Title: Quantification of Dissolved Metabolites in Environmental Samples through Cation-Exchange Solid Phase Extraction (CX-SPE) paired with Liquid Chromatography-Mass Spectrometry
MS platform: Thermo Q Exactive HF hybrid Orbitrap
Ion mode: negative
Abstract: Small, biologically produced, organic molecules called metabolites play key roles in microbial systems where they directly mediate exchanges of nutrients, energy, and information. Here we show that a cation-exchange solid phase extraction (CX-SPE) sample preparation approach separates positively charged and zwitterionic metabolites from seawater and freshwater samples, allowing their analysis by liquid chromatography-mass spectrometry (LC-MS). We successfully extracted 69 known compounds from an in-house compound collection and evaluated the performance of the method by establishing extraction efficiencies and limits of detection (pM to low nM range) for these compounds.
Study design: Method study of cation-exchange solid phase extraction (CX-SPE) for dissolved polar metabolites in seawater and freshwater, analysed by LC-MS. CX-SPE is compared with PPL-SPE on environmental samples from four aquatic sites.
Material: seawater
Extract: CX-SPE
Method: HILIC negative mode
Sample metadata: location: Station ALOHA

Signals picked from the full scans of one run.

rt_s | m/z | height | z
428 | 197.999 | 3.2e5 | -
429 | 124.971 | 1.8e5 | -
429 | 61.027 | 7.6e4 | -
429 | 115.003 | 5.2e4 | -
430 | 169.098 | 3.7e5 | -
430 | 179.057 | 5.0e4 | -
430 | 226.010 | 4.9e4 | -
430 | 150.067 | 3.1e5 | -
430 | 133.051 | 2.6e5 | -
430 | 133.040 | 1.2e5 | -
430 | 164.035 | 1.2e5 | -
430 | 227.093 | 9.4e4 | -
430 | 111.019 | 9.1e4 | -
430 | 125.899 | 7.7e4 | -
430 | 137.046 | 6.0e4 | -
430 | 142.040 | 5.9e4 | -
430 | 117.045 | 5.7e4 | -
430 | 224.093 | 5.4e4 | -
430 | 165.078 | 5.3e4 | -
430 | 188.093 | 5.2e4 | -
430 | 176.083 | 5.1e4 | -
432 | 355.099 | 1.4e5 | -
433 | 61.001 | 3.5e5 | -
433 | 242.013 | 1.8e5 | -
433 | 195.495 | 9.6e4 | -
433 | 212.133 | 6.1e4 | -
435 | 61.115 | 1.4e5 | -
435 | 166.018 | 1.1e5 | -
435 | 195.992 | 4.9e4 | -
436 | 103.039 | 9.5e4 | -
436 | 228.034 | 7.0e4 | -
437 | 168.058 | 1.6e5 | -
438 | 122.035 | 1.7e5 | -
438 | 73.028 | 1.7e5 | -
441 | 114.935 | 3.6e5 | -
442 | 194.994 | 4.0e5 | -
442 | 167.053 | 1.5e5 | -
442 | 70.029 | 5.9e4 | -
442 | 204.487 | 5.8e4 | -
443 | 160.018 | 5.4e4 | -
443 | 124.991 | 2.7e5 | -
443 | 255.026 | 1.5e5 | -
443 | 131.084 | 1.4e5 | -
443 | 146.965 | 5.4e4 | -
444 | 212.130 | 5.8e4 | -
446 | 144.066 | 1.0e5 | -
446 | 143.071 | 6.6e4 | -
446 | 84.027 | 5.0e4 | -
447 | 84.019 | 6.1e4 | -
447 | 420.171 | 5.2e4 | -
448 | 92.024 | 3.9e5 | -
448 | 131.035 | 3.3e5 | -
448 | 149.060 | 2.8e5 | 1
448 | 147.067 | 2.0e5 | -
448 | 122.035 | 1.8e5 | -
448 | 66.009 | 1.7e5 | -
448 | 90.009 | 1.6e5 | -
448 | 93.008 | 1.5e5 | -
448 | 173.083 | 1.3e5 | -
448 | 69.008 | 7.8e4 | -
448 | 146.045 | 7.6e4 | -
448 | 127.050 | 6.8e4 | -
448 | 112.039 | 6.5e4 | -
448 | 108.039 | 6.3e4 | -
448 | 158.046 | 6.1e4 | -
448 | 139.051 | 5.7e4 | -
448 | 174.067 | 5.6e4 | -
448 | 107.037 | 5.6e4 | -
449 | 96.984 | 2.3e5 | -
449 | 177.026 | 9.0e4 | -
449 | 184.109 | 8.8e4 | -
449 | 126.019 | 5.7e4 | -
452 | 191.997 | 8.8e4 | -
454 | 152.002 | 1.8e5 | -
454 | 84.044 | 6.2e4 | -
455 | 194.502 | 5.0e4 | -
455 | 130.050 | 1.3e5 | -
455 | 144.030 | 1.1e5 | -
456 | 152.986 | 3.1e5 | -
456 | 178.996 | 8.0e4 | -
456 | 61.027 | 6.1e4 | -
456 | 229.063 | 5.9e4 | -
457 | 95.975 | 4.4e5 | -
457 | 167.053 | 1.6e5 | -
457 | 125.966 | 7.4e4 | -
457 | 168.992 | 7.2e4 | -
458 | 79.956 | 4.4e5 | -
458 | 288.978 | 7.5e4 | -
460 | 95.975 | 4.4e5 | -
460 | 114.935 | 3.7e5 | -
460 | 183.052 | 5.0e4 | -
461 | 93.972 | 1.9e5 | -
462 | 66.009 | 1.7e5 | -
462 | 473.283 | 1.2e5 | -
462 | 76.987 | 6.0e4 | -
462 | 227.141 | 5.4e4 | -
462 | 152.046 | 4.9e4 | -
464 | 384.080 | 1.4e5 | -
464 | 69.008 | 7.0e4 | -
464 | 160.062 | 5.3e4 | -
465 | 194.973 | 1.8e5 | -
466 | 184.001 | 1.4e5 | -
466 | 67.029 | 7.1e4 | -
466 | 173.990 | 6.9e4 | -
467 | 194.013 | 1.2e5 | -
467 | 181.986 | 8.0e4 | -
467 | 155.984 | 6.9e4 | -
467 | 61.027 | 6.3e4 | -
467 | 122.085 | 6.0e4 | -
470 | 61.017 | 1.2e5 | -
470 | 310.130 | 5.0e4 | -
471 | 167.053 | 1.5e5 | -
471 | 132.029 | 7.2e4 | -
472 | 160.497 | 9.4e4 | -
473 | 139.982 | 6.7e4 | -
473 | 265.149 | 5.3e4 | -
473 | 331.029 | 5.3e4 | -
474 | 139.998 | 9.7e4 | -
475 | 119.975 | 8.3e4 | -
475 | 160.018 | 5.3e4 | -
475 | 113.060 | 5.1e4 | -
476 | 348.870 | 5.4e4 | -
476 | 253.029 | 5.1e4 | -
477 | 102.019 | 5.6e4 | -
477 | 221.082 | 5.6e4 | -
477 | 158.046 | 5.1e4 | -
479 | 122.035 | 1.2e5 | -
480 | 61.002 | 2.3e5 | -
480 | 140.968 | 2.1e5 | -
481 | 141.969 | 1.8e5 | -
481 | 61.116 | 1.5e5 | -
481 | 140.965 | 1.2e5 | -
481 | 97.958 | 8.5e4 | -
481 | 61.027 | 7.0e4 | -
481 | 212.132 | 6.4e4 | -
481 | 227.144 | 5.8e4 | -
482 | 93.959 | 1.2e5 | -
483 | 256.029 | 1.7e5 | -
483 | 201.990 | 6.6e4 | -
483 | 111.970 | 6.1e4 | -
483 | 138.957 | 5.8e4 | -
484 | 98.955 | 4.2e5 | -
484 | 98.963 | 8.8e4 | -
484 | 210.078 | 6.0e4 | -
485 | 195.008 | 8.7e4 | -
485 | 61.998 | 8.0e4 | -
485 | 140.963 | 5.5e4 | -
485 | 121.051 | 2.7e5 | -
485 | 227.997 | 1.4e5 | -
485 | 161.083 | 1.0e5 | -
485 | 104.024 | 6.9e4 | -
490 | 61.001 | 1.8e5 | -
490 | 202.991 | 1.7e5 | -
490 | 122.967 | 1.6e5 | -
490 | 288.059 | 6.6e4 | -
492 | 61.036 | 6.9e4 | -
492 | 257.939 | 6.6e4 | -
493 | 210.060 | 1.7e5 | -
493 | 108.019 | 1.2e5 | -
493 | 76.987 | 5.9e4 | -
493 | 203.093 | 5.9e4 | -
493 | 174.962 | 5.4e4 | -
494 | 244.029 | 5.9e4 | -
495 | 61.017 | 1.4e5 | -
495 | 100.052 | 7.8e4 | -
495 | 94.996 | 4.9e4 | -
496 | 137.035 | 2.2e5 | -
496 | 201.113 | 1.6e5 | -
496 | 93.045 | 1.2e5 | -
497 | 286.913 | 1.3e5 | -
498 | 146.965 | 8.8e4 | -
498 | 125.899 | 7.3e4 | -
499 | 61.027 | 8.1e4 | -
499 | 162.960 | 7.5e4 | -
499 | 61.002 | 1.9e5 | -
499 | 190.002 | 1.8e5 | 2
499 | 178.815 | 7.4e4 | -
499 | 191.999 | 5.3e4 | -
500 | 61.996 | 3.5e5 | -
500 | 61.116 | 1.8e5 | -
500 | 189.983 | 1.1e5 | -
500 | 134.972 | 6.0e4 | -
500 | 166.014 | 5.5e4 | -
501 | 256.087 | 3.2e5 | -
501 | 114.935 | 2.3e5 | -
501 | 305.013 | 6.5e4 | -
502 | 256.879 | 5.2e4 | -
503 | 110.035 | 2.9e5 | -
503 | 66.009 | 2.5e5 | -
503 | 122.035 | 2.3e5 | -
503 | 138.066 | 2.0e5 | -
503 | 65.997 | 2.0e5 | -
503 | 108.019 | 1.4e5 | -
503 | 149.046 | 1.3e5 | -
503 | 69.008 | 1.0e5 | -
503 | 303.887 | 1.0e5 | -
503 | 134.072 | 8.8e4 | -
503 | 301.889 | 8.6e4 | -
503 | 160.062 | 7.6e4 | -
503 | 174.078 | 6.1e4 | -
